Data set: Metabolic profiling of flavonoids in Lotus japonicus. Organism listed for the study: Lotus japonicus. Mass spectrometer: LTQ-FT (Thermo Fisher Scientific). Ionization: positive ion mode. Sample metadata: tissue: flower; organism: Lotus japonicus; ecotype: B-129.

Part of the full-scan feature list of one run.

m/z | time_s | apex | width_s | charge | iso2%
924.2167 | 1775 | 1.9e4 | 8 | - | -
375.2308 | 1775 | 2.6e4 | 4 | - | -
595.1690 | 1775 | 2.0e4 | 4 | - | -
556.2022 | 1776 | 1.7e4 | 6 | - | -
550.8484 | 1778 | 2.1e4 | 17 | - | -
1140.6037 | 1778 | 4.1e4 | 4 | - | -
1140.6543 | 1778 | 4.2e4 | 104 | - | -
266.2324 | 1780 | 3.2e4 | 8 | - | -
404.1545 | 1781 | 2.7e4 | 8 | - | -
420.1769 | 1781 | 2.0e4 | 2 | - | -
249.2058 | 1781 | 3.5e4 | 6 | - | -
931.2712 | 1782 | 2.1e4 | 8 | - | -
271.1878 | 1783 | 2.2e4 | 13 | - | -
421.1817 | 1785 | 2.2e4 | 10 | - | -
550.8482 | 1785 | 1.9e4 | 12 | - | -
250.2091 | 1786 | 2.8e4 | 3 | - | -
562.3414 | 1787 | 4.6e4 | 177 | 2 | -
753.1655 | 1787 | 1.6e4 | 9 | - | -
379.0371 | 1787 | 3.7e4 | 3 | - | -
249.2058 | 1788 | 3.4e4 | 6 | - | -
1141.6570 | 1788 | 2.1e4 | 69 | - | -
556.2386 | 1789 | 2.7e4 | 11 | - | -
521.2016 | 1789 | 2.0e4 | 12 | - | -
551.8555 | 1791 | 2.9e4 | 3 | - | -
561.1945 | 1791 | 1.8e4 | 10 | - | -
466.1763 | 1792 | 2.6e4 | 12 | - | -
250.2102 | 1794 | 3.4e4 | 3 | - | -
433.1127 | 1795 | 1.8e4 | 7 | - | -
1101.6550 | 1795 | 2.2e4 | 8 | - | -
851.2212 | 1797 | 8.7e4 | 9 | 1 | -
249.2059 | 1797 | 3.7e4 | 9 | - | -
414.6202 | 1797 | 3.0e4 | 8 | 2 | -
1126.6418 | 1799 | 4.4e4 | 5 | - | -
540.1708 | 1800 | 4.1e4 | 8 | - | -
563.3463 | 1800 | 2.6e4 | 4 | - | -
867.1958 | 1800 | 1.8e4 | 8 | - | -
557.1975 | 1800 | 1.0e5 | 11 | 1 | -
1096.3604 | 1800 | 2.5e4 | 8 | 1 | -
266.2324 | 1801 | 3.2e4 | 21 | - | -
562.1529 | 1801 | 3.1e4 | 10 | - | -
578.1255 | 1802 | 2.2e4 | 3 | - | -
851.1913 | 1802 | 2.1e4 | 2 | - | -
378.1182 | 1802 | 3.1e4 | 8 | - | -
260.1127 | 1802 | 2.5e4 | 17 | - | -
277.1377 | 1802 | 8.9e4 | 3 | - | -
550.8483 | 1804 | 1.9e4 | 23 | - | -
435.1517 | 1804 | 1.6e4 | 7 | 2 | -
378.0349 | 1805 | 6.0e4 | 15 | - | -
378.1183 | 1805 | 2.1e4 | 5 | - | -
379.0992 | 1805 | 1.9e4 | 5 | - | -
249.2058 | 1807 | 3.6e4 | 8 | 1 | -
579.1494 | 1807 | 1.7e4 | 11 | - | -
765.2208 | 1808 | 3.1e4 | 8 | - | -
365.1552 | 1808 | 1.8e4 | 9 | - | -
266.2324 | 1808 | 2.8e4 | 5 | - | -
271.1878 | 1808 | 2.4e4 | 12 | - | -
1139.5991 | 1809 | 4.7e4 | 4 | 1 | -
735.2103 | 1809 | 4.9e4 | 8 | 1 | -
374.1444 | 1810 | 3.1e4 | 7 | - | -
379.0997 | 1810 | 2.8e4 | 7 | - | -
1101.6549 | 1810 | 2.1e4 | 7 | - | -
277.1399 | 1811 | 5.9e4 | 3 | - | -
1139.6065 | 1813 | 3.1e4 | 2 | - | -
562.3335 | 1816 | 4.2e4 | 51 | - | -
260.1127 | 1816 | 2.6e4 | 7 | - | -
817.9903 | 1817 | 1.9e4 | 8 | - | -
266.2324 | 1817 | 3.3e4 | 14 | - | -
378.1182 | 1818 | 3.8e4 | 9 | 1 | -
553.1518 | 1818 | 3.1e4 | 6 | - | -
1096.3607 | 1819 | 3.7e4 | 8 | 1 | -
370.1704 | 1819 | 2.3e4 | 4 | - | -
557.1873 | 1819 | 1.7e4 | 7 | - | -
562.1523 | 1819 | 8.7e4 | 8 | 1 | -
540.1709 | 1820 | 2.8e4 | 9 | - | -
1139.6090 | 1820 | 5.8e4 | 3 | - | -
548.1971 | 1821 | 4.2e4 | 9 | - | -
421.6282 | 1822 | 1.8e4 | 8 | - | -
865.2367 | 1823 | 8.8e4 | 9 | 1 | 9
370.1706 | 1823 | 4.1e4 | 8 | 1 | -
260.1127 | 1824 | 2.3e4 | 6 | - | -
375.1260 | 1824 | 2.0e4 | 9 | - | -
810.3922 | 1825 | 8.0e4 | 4 | - | -
865.2162 | 1825 | 3.3e4 | 5 | - | -
433.1226 | 1825 | 1.8e4 | 5 | - | -
1139.6507 | 1826 | 5.8e4 | 91 | - | -
870.3020 | 1826 | 5.7e4 | 8 | 1 | -
442.1404 | 1826 | 2.7e4 | 6 | - | -
1125.7461 | 1827 | 8.8e4 | 6 | - | -
551.8561 | 1827 | 2.2e4 | 5 | - | -
906.2635 | 1829 | 4.0e4 | 9 | 1 | -
249.2059 | 1829 | 3.6e4 | 23 | - | -
1126.6431 | 1830 | 2.4e4 | 5 | - | -
1101.6547 | 1831 | 2.4e4 | 18 | - | -
277.1389 | 1833 | 6.2e4 | 3 | - | -
249.2059 | 1834 | 3.4e4 | 5 | 1 | -
374.1445 | 1834 | 1.7e4 | 7 | - | -
862.2395 | 1834 | 1.7e4 | 8 | 1 | -
611.2875 | 1834 | 1.7e4 | 17 | - | -
895.2472 | 1835 | 3.0e4 | 8 | 1 | -
550.8482 | 1835 | 2.1e4 | 19 | 1 | -
263.1487 | 1835 | 2.0e4 | 7 | - | -
873.2654 | 1837 | 5.4e4 | 10 | 1 | -
503.0797 | 1839 | 1.1e5 | 32 | - | -
740.1148 | 1839 | 8.8e4 | 5 | 1 | -
1089.3702 | 1839 | 4.1e4 | 5 | 1 | -
818.9816 | 1839 | 3.5e4 | 16 | 1 | 50
249.2059 | 1839 | 3.3e4 | 7 | - | -
812.9901 | 1839 | 2.6e4 | 20 | - | -
500.0710 | 1839 | 2.6e4 | 6 | - | -
1015.1071 | 1839 | 8.5e4 | 7 | 1 | 22
980.1610 | 1839 | 8.4e4 | 20 | 2 | -
814.9876 | 1839 | 6.4e4 | 15 | 1 | 107
1220.7076 | 1839 | 5.4e4 | 7 | - | -
491.5852 | 1839 | 3.8e4 | 6 | 2 | -
1024.1049 | 1839 | 2.7e4 | 7 | - | -
1460.7540 | 1839 | 2.5e4 | 6 | - | -
550.8486 | 1839 | 2.0e4 | 83 | - | -
1026.1006 | 1839 | 1.8e4 | 5 | - | -
491.5793 | 1839 | 1.8e4 | 22 | 2 | -
319.0446 | 1840 | 5.9e4 | 5 | - | -
817.9881 | 1840 | 2.2e4 | 14 | - | -
508.0571 | 1840 | 1.8e4 | 5 | - | -
378.0350 | 1842 | 6.9e4 | 37 | - | -
643.1503 | 1842 | 4.1e4 | 12 | - | -
483.1054 | 1843 | 8.3e4 | 16 | 1 | -
266.2320 | 1843 | 1.9e4 | 4 | - | -
319.0447 | 1845 | 7.2e4 | 11 | 1 | -
481.1084 | 1845 | 5.3e4 | 13 | - | -
380.0324 | 1846 | 7.4e4 | 2 | - | -
376.0380 | 1846 | 8.3e4 | 73 | - | -
249.2058 | 1846 | 3.1e4 | 6 | - | -
241.0506 | 1847 | 8.4e4 | 16 | - | -
240.5521 | 1847 | 2.3e4 | 4 | - | -
588.1922 | 1848 | 2.2e4 | 12 | - | -
266.2323 | 1849 | 2.8e4 | 7 | - | -
480.5940 | 1849 | 2.1e4 | 14 | - | -
481.1160 | 1849 | 2.0e4 | 12 | - | -
481.0732 | 1849 | 2.0e4 | 12 | - | -
479.0811 | 1849 | 3.0e4 | 3 | - | -
378.0351 | 1850 | 7.5e4 | 12 | - | -
1441.2775 | 1850 | 3.1e4 | 10 | 1 | -
1460.2498 | 1851 | 1.8e4 | 7 | - | -
379.0387 | 1851 | 3.4e4 | 5 | - | -
741.1186 | 1851 | 2.2e4 | 11 | - | -
740.6180 | 1851 | 5.3e4 | 13 | - | -
1023.1015 | 1851 | 4.6e4 | 12 | - | -
1220.2057 | 1851 | 4.3e4 | 11 | 1 | -
812.9898 | 1851 | 2.4e4 | 13 | - | -
1495.1964 | 1851 | 2.0e4 | 10 | - | -
1221.7106 | 1851 | 1.9e4 | 7 | - | -
519.0534 | 1851 | 1.8e4 | 30 | - | -
491.5856 | 1852 | 3.6e4 | 14 | 2 | -
999.1441 | 1852 | 2.4e4 | 22 | 1 | -
814.9626 | 1853 | 3.8e4 | 4 | - | -
1025.0979 | 1853 | 2.4e4 | 9 | - | -
815.9909 | 1853 | 2.0e4 | 16 | - | -
1027.0976 | 1853 | 1.7e4 | 11 | - | -
370.1707 | 1853 | 1.7e4 | 8 | - | -
319.0448 | 1854 | 3.3e4 | 5 | - | -
1089.3703 | 1855 | 3.3e4 | 12 | - | -
266.2324 | 1855 | 3.0e4 | 5 | - | -
757.2184 | 1855 | 2.7e4 | 11 | - | -
271.1878 | 1855 | 2.4e4 | 5 | - | -
370.0619 | 1856 | 6.5e4 | 3 | - | -
595.1656 | 1856 | 8.0e4 | 8 | - | -
249.2059 | 1856 | 3.5e4 | 7 | - | -
1230.2820 | 1856 | 2.0e4 | 8 | - | -
1075.2556 | 1857 | 5.5e4 | 7 | 1 | 20
363.6044 | 1857 | 3.1e4 | 7 | 2 | -
1090.3740 | 1857 | 2.2e4 | 21 | - | -
561.8317 | 1857 | 2.2e4 | 22 | - | -
1229.2800 | 1858 | 3.7e4 | 8 | - | -
749.1893 | 1858 | 1.9e4 | 6 | - | -
810.4145 | 1859 | 1.1e5 | 17 | 1 | -
865.2370 | 1860 | 3.8e4 | 7 | 1 | -
596.1689 | 1860 | 2.0e4 | 10 | - | -
843.2549 | 1861 | 1.2e5 | 8 | 1 | 12
504.0829 | 1861 | 3.8e4 | 17 | - | -
266.2324 | 1862 | 3.0e4 | 7 | - | -
260.1126 | 1862 | 2.2e4 | 6 | - | -
810.3636 | 1862 | 9.0e4 | 4 | - | -
1015.1069 | 1865 | 7.9e4 | 7 | 1 | 18
740.1162 | 1865 | 6.2e4 | 6 | 1 | -
1220.2061 | 1865 | 4.0e4 | 5 | 2 | -
1025.0987 | 1865 | 2.7e4 | 4 | 1 | 52
491.5855 | 1865 | 2.6e4 | 16 | - | -
500.0712 | 1865 | 2.4e4 | 6 | - | -
271.1879 | 1865 | 2.4e4 | 7 | - | -
1024.1048 | 1865 | 2.3e4 | 6 | - | -
1460.7516 | 1865 | 1.9e4 | 7 | - | -
999.1436 | 1865 | 1.9e4 | 9 | 1 | -
980.1604 | 1865 | 6.8e4 | 7 | 2 | -
319.0444 | 1865 | 5.5e4 | 5 | - | -
985.1756 | 1865 | 4.8e4 | 19 | 1 | -
1495.1959 | 1865 | 2.3e4 | 5 | - | -
481.1086 | 1866 | 4.2e4 | 7 | - | -
320.0481 | 1868 | 1.7e4 | 6 | - | -
277.1400 | 1869 | 3.6e4 | 3 | - | -
241.0506 | 1869 | 1.0e5 | 15 | - | -
483.1009 | 1869 | 8.8e4 | 15 | - | -
240.5518 | 1869 | 3.0e4 | 10 | - | -
266.2324 | 1869 | 2.8e4 | 9 | - | -
643.1504 | 1870 | 4.2e4 | 13 | - | -
481.0737 | 1870 | 2.2e4 | 14 | - | -
380.0313 | 1871 | 7.1e4 | 3 | - | -
479.0819 | 1871 | 2.0e4 | 3 | - | -
326.0102 | 1872 | 6.4e4 | 3 | - | -
271.1877 | 1872 | 1.8e4 | 4 | - | -
377.0414 | 1872 | 1.7e4 | 40 | - | -
500.0712 | 1873 | 2.9e4 | 3 | - | -
277.1415 | 1873 | 4.1e4 | 3 | - | -
484.1049 | 1874 | 3.2e4 | 14 | - | -
1441.2777 | 1874 | 2.9e4 | 9 | 1 | 44
481.1160 | 1874 | 2.2e4 | 19 | - | -
378.0350 | 1875 | 7.3e4 | 19 | - | -
962.1907 | 1875 | 6.2e4 | 18 | - | -
266.2325 | 1875 | 2.1e4 | 4 | - | -
1015.0663 | 1875 | 2.6e4 | 3 | - | -
380.0321 | 1876 | 2.7e4 | 27 | - | -
376.0380 | 1877 | 8.1e4 | 31 | - | -
491.5857 | 1877 | 2.0e4 | 12 | 2 | -
963.1947 | 1877 | 1.7e4 | 11 | - | -
1221.2097 | 1877 | 1.7e4 | 12 | - | -
266.2322 | 1878 | 2.1e4 | 3 | - | -
1125.6417 | 1878 | 5.3e4 | 5 | - | -
306.0807 | 1880 | 3.0e4 | 7 | 2 | -
260.1127 | 1880 | 2.2e4 | 9 | - | -
235.1804 | 1880 | 2.1e4 | 8 | - | -
500.0711 | 1880 | 1.8e4 | 13 | - | -
249.2059 | 1881 | 3.8e4 | 8 | - | -
378.0350 | 1882 | 6.5e4 | 7 | - | -
818.9819 | 1882 | 3.8e4 | 11 | - | -
1045.1921 | 1882 | 2.4e4 | 10 | 2 | -
1091.2506 | 1883 | 5.8e4 | 9 | 1 | -
203.7217 | 1883 | 3.9e4 | 7 | 3 | -
805.1475 | 1883 | 3.8e4 | 9 | - | -
1145.1697 | 1883 | 2.8e4 | 11 | 1 | 27
203.7194 | 1883 | 2.5e4 | 7 | 3 | -
449.1081 | 1883 | 2.2e4 | 10 | - | -
870.6809 | 1883 | 1.9e4 | 9 | - | -
649.1163 | 1883 | 1.7e4 | 9 | - | -
305.5783 | 1884 | 7.7e4 | 9 | 2 | -
1243.2956 | 1884 | 7.7e4 | 10 | 1 | 21
271.1878 | 1884 | 2.8e4 | 4 | - | -
203.7204 | 1884 | 2.3e4 | 9 | 3 | -
1110.7253 | 1884 | 2.0e4 | 8 | 2 | -
207.1603 | 1885 | 8.2e4 | 3 | - | -
1221.3135 | 1885 | 9.0e4 | 8 | 1 | 28
870.1788 | 1885 | 2.2e4 | 9 | - | -
1221.2042 | 1886 | 2.6e4 | 2 | - | -
805.6493 | 1886 | 2.7e4 | 10 | - | -
1110.2243 | 1886 | 1.8e4 | 7 | - | -
810.3890 | 1886 | 4.9e4 | 2 | - | -
843.2557 | 1887 | 7.1e4 | 10 | - | -
271.1878 | 1887 | 2.8e4 | 5 | - | -
1153.1646 | 1887 | 2.0e4 | 7 | - | -
1101.6547 | 1887 | 2.0e4 | 4 | - | -
260.1126 | 1887 | 1.8e4 | 4 | - | -
1139.6086 | 1888 | 2.4e4 | 3 | - | -
1090.3746 | 1888 | 2.2e4 | 5 | - | -
844.2591 | 1889 | 3.1e4 | 10 | - | -
579.1706 | 1890 | 2.2e4 | 7 | - | -
865.2379 | 1890 | 1.8e4 | 11 | - | -
1109.6689 | 1890 | 2.3e4 | 2 | - | -
249.2059 | 1891 | 3.5e4 | 9 | - | -
483.1078 | 1891 | 5.4e4 | 3 | - | -
573.2285 | 1891 | 1.7e4 | 8 | - | -
451.1234 | 1892 | 2.9e4 | 9 | - | -
289.0706 | 1892 | 1.8e4 | 7 | - | -
953.1953 | 1892 | 1.8e4 | 8 | 1 | -
473.1053 | 1893 | 1.8e4 | 9 | - | -
960.2584 | 1893 | 1.8e4 | 8 | - | -
633.1271 | 1894 | 3.5e4 | 3 | - | -
480.1685 | 1894 | 1.2e5 | 8 | 1 | -
266.2324 | 1894 | 3.0e4 | 8 | - | -
555.1705 | 1894 | 2.1e4 | 7 | - | -
378.0350 | 1895 | 5.8e4 | 10 | - | -
250.2084 | 1896 | 4.1e4 | 3 | - | -
557.1976 | 1897 | 4.4e4 | 7 | 1 | -
260.1127 | 1898 | 2.7e4 | 7 | - | -
266.2323 | 1898 | 2.7e4 | 4 | - | -
863.2217 | 1898 | 2.0e4 | 7 | 1 | -
378.1182 | 1898 | 1.9e4 | 8 | - | -
841.2394 | 1899 | 4.6e4 | 9 | 1 | -
727.2079 | 1899 | 4.4e4 | 8 | 1 | -
757.2181 | 1899 | 2.0e4 | 16 | - | -
657.1661 | 1900 | 1.8e4 | 7 | - | -
630.1339 | 1900 | 5.2e4 | 15 | 2 | -
249.2059 | 1901 | 3.1e4 | 4 | - | -
224.1873 | 1901 | 1.0e5 | 4 | - | -
260.1127 | 1902 | 2.1e4 | 5 | - | -
1223.3203 | 1903 | 5.3e4 | 13 | - | -
204.0556 | 1903 | 1.8e4 | 9 | - | -
376.0380 | 1904 | 7.1e4 | 45 | - | -
449.1077 | 1904 | 4.8e4 | 11 | 1 | -
815.9913 | 1904 | 2.8e4 | 16 | - | -
380.0320 | 1904 | 2.4e4 | 35 | - | -
1221.9900 | 1904 | 2.1e4 | 4 | - | -
203.7210 | 1905 | 9.4e4 | 11 | 3 | -
203.7197 | 1905 | 8.4e4 | 7 | 3 | -
378.0350 | 1905 | 7.5e4 | 7 | - | -
935.7125 | 1905 | 5.7e4 | 14 | 2 | -
773.2132 | 1905 | 3.2e4 | 9 | 1 | -
271.1878 | 1905 | 2.7e4 | 14 | - | -
1259.2690 | 1905 | 2.2e4 | 15 | 1 | -
306.0800 | 1906 | 5.0e4 | 12 | 2 | -
1240.2873 | 1906 | 4.6e4 | 12 | 2 | -
249.2058 | 1906 | 3.4e4 | 4 | - | -
1283.2274 | 1906 | 2.1e4 | 14 | - | -
816.9847 | 1906 | 7.3e4 | 20 | 1 | -
641.1712 | 1906 | 5.4e4 | 9 | 1 | -
1275.2328 | 1906 | 3.3e4 | 16 | - | -
812.9904 | 1906 | 3.3e4 | 17 | - | -
638.1207 | 1906 | 2.8e4 | 16 | - | -
1224.3226 | 1906 | 1.7e4 | 11 | - | -
305.5864 | 1906 | 1.7e4 | 16 | - | -
1244.2487 | 1906 | 1.7e4 | 8 | - | -
480.9840 | 1907 | 9.6e4 | 4 | - | -
814.9876 | 1907 | 6.6e4 | 19 | - | -
621.6493 | 1907 | 2.7e4 | 15 | 1 | -
610.6583 | 1907 | 2.3e4 | 13 | - | -
203.7215 | 1908 | 7.5e4 | 4 | - | -
1219.4338 | 1908 | 2.4e4 | 18 | - | -
935.2106 | 1909 | 7.8e4 | 14 | - | -
266.2325 | 1909 | 3.0e4 | 12 | - | -
1276.2358 | 1909 | 2.0e4 | 16 | - | -
633.1274 | 1910 | 8.7e4 | 2 | - | -
634.1458 | 1910 | 4.0e4 | 20 | - | -
649.1165 | 1910 | 2.7e4 | 18 | - | -
638.6222 | 1910 | 2.2e4 | 7 | - | -
249.2059 | 1911 | 3.7e4 | 7 | - | -
1220.4370 | 1911 | 1.7e4 | 19 | - | -
799.2288 | 1912 | 5.8e4 | 10 | - | -
1113.2327 | 1913 | 2.6e4 | 13 | 1 | -
378.0350 | 1914 | 6.1e4 | 12 | - | -
800.2322 | 1914 | 2.1e4 | 9 | - | -
821.2107 | 1914 | 2.0e4 | 7 | - | -
657.1660 | 1917 | 3.5e4 | 10 | - | -
271.1878 | 1919 | 2.8e4 | 8 | 1 | -
867.2126 | 1919 | 2.5e4 | 12 | - | -
277.1412 | 1919 | 4.7e4 | 3 | - | -
696.2428 | 1921 | 2.1e4 | 10 | 1 | -
260.1126 | 1922 | 2.1e4 | 6 | - | -
562.1510 | 1925 | 3.7e4 | 7 | - | -
558.2007 | 1925 | 1.7e4 | 8 | - | -
503.0790 | 1926 | 3.0e4 | 8 | - | -
249.2059 | 1926 | 4.5e4 | 14 | - | -
540.1712 | 1927 | 1.7e4 | 7 | - | -
271.1878 | 1927 | 2.7e4 | 8 | - | -
260.1126 | 1927 | 2.0e4 | 8 | - | -
757.2180 | 1928 | 4.9e4 | 8 | 1 | -
557.1975 | 1928 | 4.5e4 | 10 | - | -
266.2324 | 1928 | 3.4e4 | 12 | - | -
378.1182 | 1928 | 2.1e4 | 10 | - | -
1101.6545 | 1930 | 2.0e4 | 7 | - | -
378.0349 | 1931 | 6.2e4 | 15 | - | -
277.1371 | 1933 | 5.2e4 | 3 | - | -
562.1487 | 1933 | 3.9e4 | 3 | - | -
480.1684 | 1935 | 9.9e4 | 12 | 1 | -
422.2019 | 1935 | 3.0e4 | 10 | 1 | -
550.8481 | 1935 | 1.8e4 | 19 | - | -
570.3270 | 1935 | 2.8e4 | 3 | - | -
378.0349 | 1936 | 5.9e4 | 6 | - | -
266.2324 | 1936 | 2.9e4 | 4 | - | -
1140.6536 | 1937 | 3.2e4 | 47 | - | -
266.2324 | 1938 | 2.9e4 | 10 | - | -
562.3335 | 1938 | 1.8e4 | 95 | - | -
811.4177 | 1939 | 4.7e4 | 120 | - | -
207.1602 | 1942 | 1.1e5 | 4 | - | -
249.2058 | 1942 | 3.6e4 | 5 | - | -
550.8483 | 1945 | 1.8e4 | 12 | - | -
376.0378 | 1946 | 6.8e4 | 7 | - | -
378.0349 | 1946 | 5.9e4 | 9 | - | -
249.2058 | 1946 | 4.4e4 | 4 | - | -
277.1383 | 1946 | 3.7e4 | 3 | - | -
235.1805 | 1949 | 1.0e5 | 3 | - | -
379.0383 | 1949 | 2.6e4 | 5 | - | -
271.1877 | 1950 | 2.9e4 | 10 | - | -
260.1127 | 1951 | 2.3e4 | 12 | - | -
667.2360 | 1951 | 1.9e4 | 10 | - | -
1101.6547 | 1951 | 1.8e4 | 8 | - | -
249.2059 | 1951 | 3.8e4 | 14 | - | -
475.5883 | 1951 | 2.8e4 | 9 | - | -
233.0529 | 1951 | 2.6e4 | 4 | - | -
463.1233 | 1951 | 2.6e4 | 9 | - | -
1028.2091 | 1952 | 2.0e4 | 5 | - | -
488.0879 | 1952 | 2.7e4 | 17 | - | -
1111.2532 | 1952 | 2.5e4 | 9 | - | -
1089.2713 | 1953 | 1.1e5 | 8 | 1 | 16
983.1168 | 1953 | 1.1e5 | 12 | 1 | 19
948.1713 | 1953 | 6.1e4 | 11 | 2 | -
1073.3757 | 1953 | 5.9e4 | 14 | 1 | -
666.2326 | 1953 | 5.2e4 | 12 | - | -
991.1113 | 1953 | 5.1e4 | 11 | 1 | 42
467.1105 | 1953 | 3.4e4 | 12 | - | -
503.0583 | 1953 | 1.9e4 | 17 | - | -
644.3126 | 1953 | 1.7e4 | 8 | - | -
929.1979 | 1954 | 4.1e4 | 9 | 1 | -
1180.2190 | 1954 | 3.0e4 | 7 | 1 | -
271.1878 | 1954 | 2.6e4 | 6 | - | -
